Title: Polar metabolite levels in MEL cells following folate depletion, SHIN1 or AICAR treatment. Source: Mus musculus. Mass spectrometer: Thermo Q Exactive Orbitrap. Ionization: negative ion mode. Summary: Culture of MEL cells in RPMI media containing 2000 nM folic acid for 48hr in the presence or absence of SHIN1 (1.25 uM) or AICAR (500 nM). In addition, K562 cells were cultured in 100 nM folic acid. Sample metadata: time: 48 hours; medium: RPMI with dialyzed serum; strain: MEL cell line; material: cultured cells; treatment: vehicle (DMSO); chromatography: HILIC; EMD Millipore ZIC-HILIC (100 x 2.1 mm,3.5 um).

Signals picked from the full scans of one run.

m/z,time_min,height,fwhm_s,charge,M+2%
440.860,17.94,2.1e7,23,1,3
206.949,17.94,1.4e7,30,1,2
612.797,17.94,1.4e7,20,1,-
506.831,17.94,1.1e7,23,1,-
166.957,17.94,8.1e6,30,1,-
559.814,17.94,4.5e6,17,-,-
632.793,17.94,4.1e6,17,-,-
144.975,17.94,3.6e6,37,1,-
314.899,17.94,3.0e6,20,1,-
348.387,17.94,1.9e6,21,1,-
693.764,17.96,1.1e6,11,1,-
726.749,17.96,9.9e5,13,-,-
640.780,18.03,1.4e6,13,-,-
620.784,18.03,1.4e6,14,1,-
673.768,18.03,1.3e6,13,1,-
587.797,18.03,1.2e6,13,1,-
408.854,18.06,4.6e6,13,1,-
355.872,18.06,3.8e6,13,1,-
375.868,18.06,3.6e6,14,1,-
628.771,18.06,2.1e6,14,1,9
840.703,18.06,1.2e6,14,1,11
522.805,18.08,2.7e6,14,1,10
562.799,18.08,1.7e6,14,1,7
342.883,18.08,1.4e6,13,-,-
734.736,18.08,1.1e6,13,1,-
416.841,18.11,8.8e6,14,1,5
456.834,18.11,4.2e6,14,1,7
350.870,18.13,8.1e6,16,1,6
363.859,18.13,1.2e6,11,1,-
383.855,18.13,1.0e6,11,1,-
310.877,18.15,8.7e6,16,1,7
284.898,18.15,1.2e6,16,-,-
644.745,18.15,9.3e5,10,1,13
244.905,18.18,1.3e7,17,1,8
472.808,18.18,1.9e6,11,1,15
538.779,18.18,1.2e6,11,1,15
424.828,18.18,1.1e6,9,1,-
204.913,18.20,1.8e7,17,1,8
366.844,18.20,3.7e6,11,1,14
432.815,18.20,3.6e6,10,1,12
178.934,18.22,2.9e6,17,-,-
488.781,18.22,9.4e5,10,-,-
138.941,18.25,8.0e6,19,1,8
326.851,18.25,5.2e6,13,1,13
182.931,18.25,3.2e6,19,1,8
448.789,18.25,2.0e6,12,1,22
260.879,18.27,7.0e6,14,1,14
382.817,18.27,2.0e6,12,1,21
156.952,18.27,1.9e6,20,-,-
342.825,18.30,3.2e6,13,1,19
94.980,18.30,3.1e6,56,-,-
95.985,18.30,2.0e6,9,-,-
200.941,18.30,1.6e6,19,1,-
139.975,18.30,1.6e6,16,-,-
464.763,18.30,1.1e6,12,1,29
220.887,18.32,1.2e7,16,1,14
72.970,18.32,4.0e6,12,-,-
116.959,18.34,1.7e7,26,1,8
276.853,18.34,4.2e6,15,1,20
358.799,18.34,1.8e6,16,-,-
398.792,18.34,1.3e6,13,1,26
72.970,18.39,3.5e6,6,-,-
236.861,18.42,6.6e6,18,1,21
160.949,18.42,5.1e6,26,1,7
154.915,18.42,2.8e6,19,-,-
198.905,18.42,2.6e6,21,1,14
95.986,18.42,1.5e6,15,-,-
292.827,18.44,1.4e6,16,1,25
94.980,18.67,2.7e6,24,-,-
122.967,18.69,1.1e6,6,-,-
94.980,19.32,2.5e6,9,-,-
94.980,19.46,2.5e6,7,-,-
100.985,19.49,1.2e6,46,-,-
94.981,19.84,2.3e6,12,-,-
94.980,19.89,2.6e6,18,-,-
94.980,20.31,2.6e6,20,-,-
94.980,20.56,2.5e6,18,-,-
